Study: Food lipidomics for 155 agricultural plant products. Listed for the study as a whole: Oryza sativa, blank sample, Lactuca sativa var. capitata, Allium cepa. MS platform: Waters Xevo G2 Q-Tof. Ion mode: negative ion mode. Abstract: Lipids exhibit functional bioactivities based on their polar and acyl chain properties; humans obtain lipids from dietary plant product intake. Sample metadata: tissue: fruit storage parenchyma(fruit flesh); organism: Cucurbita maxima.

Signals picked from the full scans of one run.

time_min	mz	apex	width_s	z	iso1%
5.89	740.642	3.4e2	5	-	-
5.89	896.650	2.3e2	4	-	-
5.89	696.472	2.0e2	1	-	-
5.90	320.717	2.5e2	3	-	-
5.90	876.642	4.6e2	1	-	-
5.90	748.655	4.0e2	1	-	-
5.90	888.677	3.2e2	2	-	-
5.90	694.636	2.1e2	3	-	-
5.90	318.719	2.1e2	2	-	-
5.90	898.705	3.3e2	5	-	-
5.90	901.651	3.3e2	3	-	-
5.90	729.624	3.1e2	2	-	-
5.91	855.617	2.5e2	3	-	-
5.92	811.627	4.7e2	8	-	-
5.92	757.637	2.3e2	2	-	-
5.93	812.625	4.9e2	4	-	-
5.93	485.279	3.0e2	3	-	-
5.93	902.672	2.6e2	2	-	-
5.93	121.033	3.6e2	3	-	-
5.93	871.625	2.9e2	3	-	-
5.94	876.631	3.1e2	2	-	-
5.95	870.627	5.6e2	7	-	-
5.95	789.405	4.6e2	2	-	-
5.95	695.465	5.5e2	3	-	-
5.95	856.602	5.3e2	2	-	-
5.95	1029.757	5.1e2	2	-	-
5.95	935.627	1.9e2	6	-	-
5.95	770.447	1.8e2	2	-	-
5.96	886.676	4.4e2	5	-	-
5.96	876.640	4.1e2	2	-	-
5.96	219.849	2.9e2	4	-	-
5.96	841.645	2.1e2	2	-	-
5.96	485.274	1.9e2	2	-	-
5.96	870.613	6.0e2	3	-	-
5.96	123.053	1.9e2	1	-	-
5.96	791.418	1.8e2	2	-	-
5.96	812.642	4.6e2	1	-	-
5.96	696.471	2.4e2	3	-	-
5.97	320.717	2.0e2	1	-	-
5.97	946.586	3.3e2	3	-	-
5.97	142.884	3.0e2	7	-	-
5.97	699.508	2.7e2	2	-	-
5.97	199.801	2.2e2	2	-	-
5.98	897.611	3.8e2	1	-	-
5.98	898.678	2.3e2	2	-	-
5.98	754.429	2.1e2	3	-	-
5.98	737.454	4.4e2	1	-	-
5.98	694.464	3.0e2	2	-	-
5.98	1088.743	2.7e2	4	-	-
5.98	162.839	5.1e2	7	-	-
5.98	901.642	3.8e2	3	-	-
5.98	896.646	3.3e2	3	-	-
5.98	124.053	2.9e2	1	-	-
5.98	898.627	2.1e2	2	-	-
5.99	800.630	2.5e2	3	-	-
6.00	199.807	3.9e2	3	-	-
6.00	322.719	3.2e2	6	-	-
6.01	219.846	4.2e2	3	-	-
6.01	840.655	3.5e2	4	-	-
6.01	938.551	3.3e2	4	-	-
6.01	134.033	3.0e2	2	-	-
6.01	136.051	2.0e2	6	-	-
6.02	894.624	3.5e2	6	-	-
6.02	874.643	6.3e2	4	-	-
6.02	909.622	4.3e2	2	-	-
6.02	885.619	4.0e2	3	-	-
6.02	889.650	2.5e2	2	-	-
6.02	221.843	2.2e2	3	-	-
6.04	195.810	6.4e2	3	-	-
6.04	868.614	3.1e2	4	1	40
6.04	160.843	2.9e2	5	-	-
6.05	692.438	6.0e2	7	-	-
6.05	842.587	3.7e2	2	-	-
6.05	870.618	5.3e2	3	-	-
6.05	559.477	3.1e2	5	-	-
6.05	968.515	2.8e2	3	-	-
6.05	812.615	2.3e2	4	-	-
6.05	911.613	2.1e2	2	-	-
6.06	694.452	7.0e2	3	-	-
6.06	146.879	2.6e2	2	-	-
6.06	868.595	2.0e2	2	-	-
6.06	144.884	5.6e2	2	-	-
6.06	872.669	3.2e2	4	-	-
6.06	845.641	2.2e2	2	-	-
6.07	696.463	3.1e2	3	-	-
6.07	767.415	3.1e2	9	-	-
6.07	873.655	2.9e2	1	-	-
6.07	790.413	1.9e2	2	-	-
6.07	320.720	4.0e2	5	-	-
6.07	789.399	3.2e2	3	-	-
6.08	697.483	3.5e2	6	-	-
6.08	913.611	1.9e2	3	-	-
6.08	885.665	5.2e2	5	-	-
6.08	765.622	2.9e2	2	-	-
6.08	221.846	2.3e2	5	-	-
6.08	754.435	2.1e2	2	-	-
6.08	322.714	6.0e2	3	-	-
6.08	875.639	2.8e2	2	-	-
6.08	123.057	2.4e2	4	-	-
6.09	856.617	4.5e2	1	-	-
6.09	106.040	2.6e2	2	-	-
6.09	731.645	1.8e2	4	-	-
6.09	764.612	4.0e2	3	-	-
6.09	912.595	3.1e2	3	-	-
6.09	750.675	3.1e2	2	-	-
6.09	816.625	2.8e2	4	-	-
6.09	160.840	2.5e2	4	-	-
6.10	197.811	5.6e2	3	-	-
6.10	692.448	5.1e2	6	-	-
6.10	698.492	3.2e2	4	-	-
6.10	144.876	2.4e2	4	-	-
6.10	873.630	4.7e2	2	-	-
6.10	1066.753	4.5e2	4	-	-
6.10	900.668	3.1e2	2	1	86
6.11	870.632	5.0e2	3	-	-
6.11	199.804	3.6e2	7	-	-
6.11	768.421	2.8e2	3	-	-
6.12	324.715	3.1e2	3	-	-
6.12	1039.715	2.7e2	3	-	-
6.12	889.671	2.1e2	5	-	-
6.13	1102.711	4.3e2	6	-	-
6.13	1067.742	4.1e2	3	-	-
6.13	1061.720	2.9e2	4	-	-
6.14	1071.718	3.7e2	4	-	-
6.14	1072.742	3.5e2	6	-	-
6.14	1061.694	3.0e2	4	-	-
6.14	142.881	2.4e2	3	-	-
6.14	714.622	2.3e2	5	-	-
6.15	715.644	2.3e2	2	-	-
6.16	873.678	2.5e2	6	-	-
6.16	127.050	2.4e2	6	-	-
6.16	868.611	2.2e2	3	-	-
6.18	1127.745	4.5e2	3	-	-
6.18	761.591	2.3e2	3	-	-
6.19	430.630	2.1e2	4	-	-
6.19	138.019	1.9e2	4	-	-
6.20	877.672	4.0e2	4	-	-
6.20	134.041	2.9e2	2	-	-
6.20	770.445	2.4e2	3	-	-
6.20	856.594	1.8e2	3	-	-
6.20	789.392	4.7e2	2	-	-
6.20	195.814	4.4e2	3	-	-
6.20	219.847	3.9e2	3	-	-
6.20	871.634	3.6e2	3	-	-
6.20	692.439	5.8e2	7	-	-
6.20	696.485	2.6e2	3	-	-
6.21	741.653	3.2e2	3	-	-
6.21	226.901	2.0e2	4	-	-
6.21	729.419	2.0e2	2	-	-
6.22	754.416	3.4e2	3	-	-
6.22	902.666	3.0e2	4	-	-
6.22	124.056	1.9e2	2	-	-
6.22	695.462	7.0e2	1	-	-
6.22	694.451	7.0e2	3	-	-
6.22	851.633	4.7e2	2	-	-
6.22	1031.774	3.9e2	2	-	-
6.22	732.432	2.3e2	2	-	-
6.23	868.602	3.9e2	1	1	21
6.23	912.621	5.0e2	1	-	-
6.23	106.042	2.2e2	4	-	-
6.23	139.013	5.3e2	2	-	-
6.23	430.636	3.2e2	2	-	-
6.24	860.679	6.9e2	2	-	-
6.24	142.882	4.6e2	6	-	-
6.24	1101.761	3.1e2	1	-	-
6.24	908.636	2.8e2	2	-	-
6.24	162.838	2.6e2	2	-	-
6.25	134.035	3.8e2	1	-	-
6.25	696.470	3.2e2	3	-	-
6.25	908.614	2.6e2	3	-	-
6.25	124.050	2.4e2	5	-	-
6.25	938.619	5.6e2	3	-	-
6.25	898.644	4.8e2	2	-	-
6.25	1003.737	4.0e2	2	-	-
6.25	951.640	4.0e2	2	-	-
6.25	136.054	4.0e2	2	-	-
6.25	960.621	3.5e2	3	-	-
6.25	814.634	2.6e2	2	-	-
6.25	324.710	2.5e2	2	-	-
6.26	320.716	3.4e2	2	-	-
6.26	883.644	2.3e2	2	-	-
6.26	221.844	4.2e2	2	-	-
6.26	769.422	2.2e2	2	-	-
6.26	1440.895	2.0e2	2	-	-
6.27	768.424	2.4e2	2	-	-
6.27	182.836	2.0e2	3	-	-
6.27	902.664	5.0e2	1	-	-
6.27	137.007	3.7e2	4	-	-
6.27	107.024	2.4e2	1	-	-
6.27	800.539	1.9e2	2	-	-
6.28	255.820	3.0e2	1	-	-
6.28	882.624	2.6e2	2	-	-
6.28	961.598	2.3e2	1	-	-
6.28	695.467	6.4e2	7	-	-
6.28	694.451	4.0e2	2	-	-
6.28	148.050	2.2e2	3	-	-
6.28	767.414	6.4e2	2	-	-
6.28	939.634	3.8e2	1	-	-
6.28	160.842	3.4e2	5	-	-
6.28	908.641	2.9e2	2	-	-
